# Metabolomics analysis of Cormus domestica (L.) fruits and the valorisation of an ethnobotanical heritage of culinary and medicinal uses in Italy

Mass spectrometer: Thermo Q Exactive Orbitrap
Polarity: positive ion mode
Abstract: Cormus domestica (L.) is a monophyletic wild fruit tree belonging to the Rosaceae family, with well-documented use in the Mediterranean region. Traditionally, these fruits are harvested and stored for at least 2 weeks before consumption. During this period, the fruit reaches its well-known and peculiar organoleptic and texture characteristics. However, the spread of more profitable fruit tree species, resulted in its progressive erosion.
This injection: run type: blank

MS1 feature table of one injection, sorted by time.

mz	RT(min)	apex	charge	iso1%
202.1799	10.09	2.5e5	-	-
311.2191	10.10	6.5e5	-	-
269.2086	10.10	1.1e6	-	-
527.3916	10.10	3.5e5	-	-
320.2277	10.10	3.0e5	-	-
522.4363	10.11	3.9e5	-	-
141.0901	10.11	2.8e5	-	-
297.2405	10.11	1.4e6	1	18
333.2761	10.11	5.4e5	-	-
409.2559	10.11	2.8e5	-	-
143.0353	10.11	2.6e5	-	-
313.2736	10.12	6.7e5	-	-
116.9904	10.12	3.5e5	-	-
239.1978	10.12	3.8e5	-	-
303.2295	10.12	2.8e5	-	-
321.2398	10.13	1.8e6	1	22
293.2086	10.13	1.8e6	1	20
149.0230	10.13	1.7e6	-	-
395.2765	10.13	1.2e6	1	21
271.2266	10.13	5.4e5	-	-
299.2579	10.13	4.6e5	-	-
271.1580	10.13	4.2e5	-	-
358.3676	10.14	5.1e5	-	-
141.0904	10.14	3.2e5	-	-
149.0182	10.15	5.0e5	-	-
377.2296	10.15	3.2e5	-	-
485.1121	10.17	8.3e5	1	46
365.1932	10.17	7.8e5	-	-
295.2243	10.17	7.5e5	-	-
298.3467	10.17	5.2e5	-	-
309.2408	10.18	1.0e6	-	-
327.2505	10.18	7.3e5	-	-
313.2136	10.18	5.7e5	-	-
149.0071	10.18	6.4e5	-	-
94.0650	10.18	2.6e5	-	-
379.2452	10.19	7.8e5	-	-
371.2765	10.19	5.8e5	-	-
88.9524	10.19	2.6e5	-	-
283.2630	10.20	1.9e6	1	21
427.2453	10.20	8.5e5	-	-
235.2054	10.20	7.4e5	-	-
345.2377	10.20	5.7e5	-	-
415.3028	10.20	5.4e5	-	-
281.2462	10.20	4.1e5	-	-
284.3310	10.20	3.7e5	-	-
265.2524	10.20	3.0e5	-	-
355.1523	10.20	1.4e6	-	-
363.2505	10.20	4.7e5	-	-
459.3287	10.20	4.4e5	-	-
333.1707	10.20	4.4e5	-	-
739.3813	10.20	4.3e5	-	-
407.2769	10.20	3.3e5	-	-
289.2145	10.20	2.8e5	-	-
149.0230	10.21	1.8e6	-	-
293.2471	10.21	6.5e5	-	-
135.0803	10.21	4.9e5	-	-
119.0854	10.21	4.5e5	-	-
270.3154	10.21	3.9e5	-	-
503.3549	10.21	2.7e5	-	-
141.0903	10.21	2.9e5	-	-
183.1017	10.21	2.9e5	-	-
307.2606	10.22	1.5e6	1	20
253.2135	10.22	1.0e6	-	-
285.2786	10.22	5.6e5	-	-
375.2503	10.22	4.0e5	-	-
429.2611	10.22	3.2e5	-	-
385.3785	10.23	4.7e5	-	-
169.0466	10.23	3.0e5	-	-
331.2243	10.23	2.1e6	1	22
430.3887	10.23	1.0e6	1	32
165.9877	10.23	3.7e5	-	-
425.1089	10.23	2.8e5	-	-
399.2715	10.24	3.6e5	-	-
419.2761	10.24	3.0e5	-	-
307.2030	10.25	6.7e5	-	-
275.2579	10.25	2.8e5	-	-
337.2347	10.25	2.0e6	1	18
315.2528	10.25	5.7e5	-	-
285.2212	10.25	4.6e5	-	-
231.1588	10.25	2.8e5	-	-
384.1932	10.26	2.1e6	1	26
250.0861	10.26	5.3e5	-	-
309.2763	10.26	6.9e5	-	-
293.2086	10.27	1.9e6	1	20
116.9817	10.27	4.7e5	-	-
443.2978	10.27	2.8e5	-	-
271.2266	10.27	3.3e5	-	-
392.2875	10.27	2.8e5	-	-
343.2841	10.28	1.2e6	-	-
347.2555	10.28	5.8e5	-	-
360.3106	10.28	4.9e5	-	-
381.2397	10.28	4.2e5	-	-
289.2137	10.28	3.2e5	-	-
141.0499	10.28	2.7e5	-	-
315.1917	10.28	2.7e5	-	-
151.0963	10.28	8.0e5	-	-
263.1980	10.28	7.6e5	-	-
259.2055	10.28	6.4e5	-	-
349.1822	10.28	3.3e5	-	-
256.2633	10.28	3.1e5	-	-
319.2841	10.28	2.8e5	-	-
427.2460	10.29	4.2e5	-	-
380.3369	10.29	1.9e6	1	21
363.3103	10.29	1.1e6	-	-
371.1624	10.29	1.0e6	1	22
336.3106	10.29	7.8e5	-	-
195.1226	10.29	7.8e5	-	-
407.3365	10.29	6.8e5	-	-
357.1468	10.29	5.9e5	-	-
408.3682	10.29	3.5e5	-	-
433.1537	10.29	3.1e5	-	-
257.1898	10.30	1.7e6	1	18
311.1979	10.30	4.9e5	-	-
239.1488	10.30	3.8e5	-	-
380.2456	10.30	7.4e5	2	29
209.0332	10.30	2.7e5	-	-
605.4232	10.31	1.7e6	1	34
402.2586	10.31	6.7e5	-	-
556.4418	10.31	1.8e6	1	33
600.4680	10.31	1.3e6	1	32
451.3626	10.31	5.7e5	-	-
399.7810	10.31	4.1e5	-	-
495.3889	10.31	3.5e5	-	-
645.4974	10.31	2.9e5	-	-
421.7940	10.31	2.9e5	-	-
242.2476	10.32	3.0e5	-	-
323.2192	10.32	1.1e6	-	-
352.2455	10.32	3.1e5	-	-
424.2718	10.33	3.7e5	-	-
644.4942	10.34	8.6e5	-	-
693.4758	10.34	7.2e5	1	39
737.5023	10.34	3.3e5	-	-
377.7679	10.34	3.2e5	-	-
216.9994	10.34	2.9e5	-	-
732.5466	10.34	2.8e5	-	-
371.3155	10.34	2.7e5	-	-
267.2293	10.34	1.5e6	-	-
141.9584	10.34	1.4e6	-	-
649.4495	10.34	1.1e6	1	41
399.1786	10.34	1.0e6	-	-
377.1968	10.34	6.3e5	-	-
688.5204	10.34	5.2e5	-	-
358.2325	10.35	3.8e5	-	-
299.2580	10.35	2.7e5	-	-
335.2466	10.35	2.6e5	-	-
130.9643	10.35	2.6e5	-	-
289.2526	10.35	3.3e5	-	-
329.2450	10.36	1.7e6	1	22
179.0703	10.36	1.0e6	-	-
277.2138	10.36	1.0e6	-	-
291.1952	10.36	6.3e5	-	-
283.2824	10.36	3.5e5	-	-
161.0595	10.37	6.9e5	-	-
362.3264	10.37	2.7e5	-	-
325.2349	10.37	1.9e6	1	20
349.2138	10.37	6.3e5	-	-
433.1538	10.37	4.4e5	-	-
427.2455	10.38	5.5e5	-	-
356.3157	10.38	3.1e5	-	-
141.0909	10.38	3.0e5	-	-
375.2503	10.38	2.7e5	-	-
345.2999	10.38	4.7e5	-	-
315.1845	10.38	3.6e5	-	-
383.2558	10.38	3.4e5	-	-
171.1377	10.38	2.7e5	-	-
425.2872	10.39	1.7e6	1	24
421.3399	10.39	1.4e6	1	22
371.2191	10.39	1.2e6	1	25
399.3580	10.39	9.3e5	-	-
327.2893	10.39	3.9e5	-	-
135.9998	10.39	2.7e5	-	-
409.2924	10.39	2.7e5	-	-
209.0331	10.40	2.9e5	-	-
374.3026	10.40	2.6e5	-	-
275.2580	10.41	1.9e6	1	18
292.2845	10.41	5.0e5	-	-
313.2137	10.41	3.8e5	-	-
439.2663	10.42	8.8e5	-	-
351.2295	10.42	8.2e5	-	-
149.0059	10.42	6.1e5	-	-
353.2087	10.42	6.1e5	-	-
316.2563	10.42	5.5e5	-	-
263.2369	10.42	3.8e5	-	-
295.2630	10.42	1.5e6	1	18
319.2842	10.42	7.1e5	-	-
332.2793	10.42	4.9e5	-	-
204.9691	10.42	3.3e5	-	-
174.9823	10.42	2.6e5	-	-
430.3219	10.43	8.4e5	-	-
443.2048	10.43	7.4e5	-	-
424.3630	10.43	5.9e5	-	-
336.3107	10.43	5.8e5	-	-
271.2056	10.43	4.4e5	-	-
363.3102	10.43	3.4e5	-	-
293.1875	10.43	3.2e5	-	-
562.4002	10.43	2.9e5	-	-
206.0446	10.43	2.8e5	-	-
256.2633	10.43	2.7e5	-	-
327.2509	10.43	2.7e5	-	-
162.9916	10.43	1.0e6	-	-
